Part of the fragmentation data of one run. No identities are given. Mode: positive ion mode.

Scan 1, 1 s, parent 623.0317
269.922	4
289.931	7
329.948	4
331.944	10
351.949	8
353.946	4
393.963	19
395.958	4
413.968	13
415.966	14
455.983	22
457.982	7
475.988	19
477.985	37
540.005	100
541.010	10
558.016	30
623.032	96

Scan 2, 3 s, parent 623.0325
269.923	4
289.930	5
331.943	8
351.952	6
352.936	4
373.955	5
393.965	16
413.972	10
415.966	13
455.982	15
475.989	17
477.984	35
540.004	85
541.005	8
558.013	29
623.032	100

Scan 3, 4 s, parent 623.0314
289.932	5
331.942	7
351.951	6
393.963	16
413.970	10
415.967	8
455.984	14
475.989	15
477.984	25
540.004	71
541.007	9
558.016	25
623.031	100

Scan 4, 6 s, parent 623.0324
289.930	6
331.946	9
351.952	8
353.944	5
373.958	5
393.963	18
395.959	4
413.969	10
415.964	12
455.982	16
475.989	19
477.984	34
540.003	86
541.004	8
558.014	28
623.032	100

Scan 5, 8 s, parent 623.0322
289.932	4
290.915	5
291.924	4
311.934	4
331.945	9
351.950	7
353.946	5
393.965	18
395.958	5
413.972	11
415.966	13
455.983	19
457.980	5
475.990	19
477.986	34
540.003	100
541.008	9
558.014	31
623.031	99

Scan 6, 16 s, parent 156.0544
81.013	9
82.022	24
83.030	32
93.016	38
94.019	5
95.032	10
110.045	100
111.045	12
112.062	5

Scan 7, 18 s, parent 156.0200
81.013	7
82.023	17
83.030	52
93.016	50
95.030	5
109.015	5
110.018	4
110.044	100
111.029	5
111.048	9
112.030	8
112.060	4
114.027	4
124.034	5
130.038	5
156.021	15

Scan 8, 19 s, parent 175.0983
60.023	1
70.033	100
71.017	1
71.036	4
72.048	5
81.001	1
84.016	3
84.051	16
84.998	2
85.055	1
88.008	1
95.033	1
97.047	2
98.031	3
112.050	10
113.044	4
116.045	12
118.062	2
130.072	32
131.077	2
141.042	1
158.070	6
160.055	1
173.076	1
175.097	4

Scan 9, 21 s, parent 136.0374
64.982	3
65.007	1
66.996	2
70.033	1
82.008	1
91.025	1
91.995	19
94.010	9
107.029	1
109.023	6
110.008	6
110.044	1
119.009	100
120.012	9
136.037	54

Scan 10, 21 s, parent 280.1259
72.049	6
84.051	14
87.001	7
97.000	5
102.027	3
102.063	6
104.025	9
112.013	6
114.065	10
118.060	5
127.014	7
130.061	8
133.007	14
143.034	9
150.036	13
150.068	7
154.064	5
156.080	4
161.047	15
180.083	6
196.077	6
198.094	34
216.106	100
217.108	8
234.118	5
244.102	38
245.105	4
262.114	21

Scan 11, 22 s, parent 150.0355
60.979	28
73.992	19
74.029	14
79.993	12
84.014	100
84.051	6
86.000	8
86.997	29
93.021	5
94.009	5
94.034	10
102.027	21
104.023	8
104.973	7
107.010	6
108.020	5
109.025	31
110.007	26
110.054	8
123.040	10
123.065	12
131.042	6
133.006	28
133.028	18
134.036	23
135.007	43

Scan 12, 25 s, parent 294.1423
86.067	10
87.002	7
88.010	8
97.000	5
98.068	7
112.013	8
127.014	7
128.082	11
132.077	8
138.031	3
143.034	10
144.078	5
156.043	4
161.046	21
164.085	4
168.081	5
170.096	4
194.099	3
210.094	7
212.110	34
213.114	3
220.065	3
230.122	100
231.125	10
248.134	4
258.119	43
259.122	5
276.131	23

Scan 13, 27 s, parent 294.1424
86.066	11
87.001	7
88.009	8
97.000	6
98.068	5
112.013	8
127.013	6
128.082	11
132.077	7
138.031	3
140.083	3
143.034	10
144.079	4
156.043	5
161.047	20
164.085	5
168.081	5
170.097	5
194.098	4
210.095	6
212.111	36
213.114	4
230.122	100
231.125	9
248.134	5
258.119	43
259.123	5
276.131	23

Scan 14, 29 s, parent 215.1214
70.033	52
71.036	1
72.049	93
73.051	2
82.035	2
84.051	7
85.008	1
86.067	3
95.031	1
98.032	2
99.063	3
110.044	5
116.044	100
117.047	4
125.046	38
126.049	4
127.062	5
129.077	3
130.062	1
138.040	1
153.042	2
155.059	2
171.128	1
195.056	3
196.056	1
215.123	2

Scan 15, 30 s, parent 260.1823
70.033	3
84.013	4
84.051	100
85.054	5
86.066	12
98.032	2
104.078	2
110.045	8
112.059	2
113.079	2
120.055	2
124.974	6
128.081	3
129.078	17
130.023	5
130.062	14
132.077	2
136.051	3
147.090	7
148.038	3
175.096	2
184.051	2
195.094	2
197.147	2
216.106	2
227.100	2
243.154	5
260.181	3

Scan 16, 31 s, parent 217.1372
60.014	1
70.033	41
72.049	100
73.053	2
84.012	2
84.051	11
86.066	10
91.026	1
110.045	3
111.063	2
112.011	1
112.047	2
116.044	66
117.047	5
118.057	4
120.050	2
125.044	2
128.083	2
129.077	4
130.026	4
130.039	3
131.989	2
139.061	1
166.067	2
172.112	2
173.107	2
175.100	1
183.985	1

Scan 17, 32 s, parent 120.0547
65.006	2
77.008	53
78.012	5
80.018	1
91.025	40
92.030	4
93.041	4
95.020	23
96.024	4
102.018	8
103.026	100
104.030	15
105.017	32
106.021	4
117.030	1
118.039	13
120.055	17

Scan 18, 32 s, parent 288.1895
70.033	36
72.049	5
84.051	11
86.066	19
98.032	5
112.060	36
115.060	7
116.044	16
120.053	10
129.077	8
130.072	11
132.056	10
140.056	5
157.087	8
158.071	15
159.055	12
166.102	10
175.098	100
176.102	5
183.128	6
208.124	5
212.110	15
225.154	11
228.154	15
229.137	23
254.134	10
271.163	36
288.189	45

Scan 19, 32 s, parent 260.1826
69.038	2
84.015	5
84.051	100
85.054	4
86.066	15
88.012	2
104.078	5
110.043	6
111.064	3
112.056	2
114.066	2
116.045	2
120.056	8
124.974	5
129.078	16
130.026	4
130.061	9
147.052	3
147.089	10
157.111	2
164.063	3
166.063	3
175.098	3
184.055	3
197.145	5
198.060	3
226.126	3
243.157	6

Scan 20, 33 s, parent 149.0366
65.007	1
77.008	47
78.012	2
79.023	19
80.021	2
82.010	1
84.014	9
84.050	8
85.016	2
85.054	2
90.009	2
91.025	13
93.040	6
94.044	1
95.021	17
96.022	2
102.018	5
102.049	2
103.026	100
104.030	9
105.017	32
106.020	2
107.021	4
118.034	1
120.054	9
121.042	2
121.058	2
139.065	1

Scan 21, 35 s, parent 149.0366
77.007	33
78.015	3
79.023	16
84.014	10
84.051	5
91.026	20
92.028	5
93.040	3
95.020	9
102.019	3
103.026	100
104.029	10
105.017	29
106.021	4
107.021	5
110.044	2
119.048	3
120.055	16
121.036	2
121.056	2
131.024	2

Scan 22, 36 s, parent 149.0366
65.007	3
77.007	31
78.013	5
79.024	11
84.015	13
84.050	22
91.024	10
93.041	5
95.020	12
96.020	3
98.946	3
102.020	5
103.026	100
104.029	8
105.017	27
106.020	4
118.038	3
119.045	3
120.055	21
121.058	8
128.962	3
131.040	3

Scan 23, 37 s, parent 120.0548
65.006	4
77.007	67
78.011	5
80.020	2
91.025	50
92.027	4
93.027	3
93.040	7
95.020	22
96.022	5
102.019	16
103.026	100
104.029	15
105.017	55
106.021	2
118.039	17
120.054	21

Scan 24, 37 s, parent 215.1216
70.033	37
72.049	35
82.034	7
84.013	3
84.050	15
84.932	2
85.009	10
86.068	7
95.031	2
99.063	26
110.045	10
112.046	2
113.006	2
114.027	2
116.044	100
117.048	5
120.057	2
121.049	3
124.047	2
125.045	7
127.061	21
129.077	11
130.063	3
135.066	9
139.064	2
155.060	3
169.038	4
197.072	4

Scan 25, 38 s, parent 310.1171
84.014	18
84.051	33
86.065	16
87.003	12
91.025	26
110.044	16
112.013	18
120.054	100
129.078	27
130.041	20
130.061	16
132.056	75
136.051	31
143.036	16
144.058	19
152.059	14
156.056	15
161.045	22
162.070	15
165.034	17
166.067	14
167.096	18
175.097	14
195.093	47
202.068	14
246.097	32
264.108	57
292.104	28

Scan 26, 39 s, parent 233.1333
70.033	14
72.047	6
74.029	80
84.013	12
84.052	33
85.056	6
86.067	100
96.050	5
99.992	9
103.028	6
110.044	20
112.058	8
113.043	6
120.054	12
124.085	9
129.078	19
130.040	7
130.061	9
132.057	8
132.078	28
135.065	6
136.051	7
142.098	9
146.003	14
158.036	6
175.099	6
187.066	14
187.123	16

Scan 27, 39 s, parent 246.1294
69.038	4
69.997	4
70.034	8
84.014	5
84.051	19
85.009	9
86.067	27
87.025	7
96.053	6
97.994	15
109.996	57
110.043	9
113.081	47
116.045	8
124.013	16
129.077	12
130.063	6
132.075	4
141.079	100
142.080	7
155.095	7
166.065	58
167.067	6
183.093	4
184.022	7
187.088	13
201.106	5
212.073	15

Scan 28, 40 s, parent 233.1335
70.032	29
74.029	97
84.014	13
84.051	57
86.066	100
87.070	8
95.033	9
98.947	16
99.995	10
102.028	10
103.010	8
110.044	44
112.062	8
116.047	12
120.056	33
126.104	8
129.077	36
130.038	7
132.078	40
136.049	9
142.098	15
146.003	18
158.038	11
167.096	11
172.078	8
175.100	9
187.125	13
192.085	10

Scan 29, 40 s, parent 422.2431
72.049	6
84.051	25
126.066	23
129.077	15
147.089	8
171.091	5
187.088	19
189.105	8
195.130	65
196.133	6
209.110	6
210.094	23
215.085	7
225.105	6
228.106	10
241.139	100
242.084	8
242.141	15
243.155	18
246.119	11
260.183	28
285.168	12
302.195	16
321.170	7
338.198	22
369.193	23
386.220	13
405.218	6

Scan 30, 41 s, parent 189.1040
69.037	7
70.033	3
84.051	15
86.066	100
87.070	5
96.016	2
105.043	3
110.044	8
116.042	2
120.051	2
121.057	2
125.079	2
126.066	2
130.063	4
131.033	2
132.078	27
137.009	2
141.078	2
143.094	8
144.080	3

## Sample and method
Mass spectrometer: impact HD
Study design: Amycolatopsis sp. AA4 was grown on ISP2 agar and extracted to profile its metabolites by LC-MS/MS. Culture extracts are run alongside uninoculated medium controls, analysis blanks and pooled QC samples.
Preparation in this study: Culture on ISP2 agar 4 days, extracted with 50% MeOH/water, freeze-dried and resuspended; UltiMate 3000 UPLC, Kinetex 1.7 um C18 column, Bruker Maxis Impact Q-TOF, ESI positive.
Extract: 50% methanol in water
Method: C18 reversed phase, positive ESI, Q-TOF (impact HD)
Medium: ISP2 agar
Run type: medium control
Title: Amycolatopsis sp AA4 - small dataset
Accession: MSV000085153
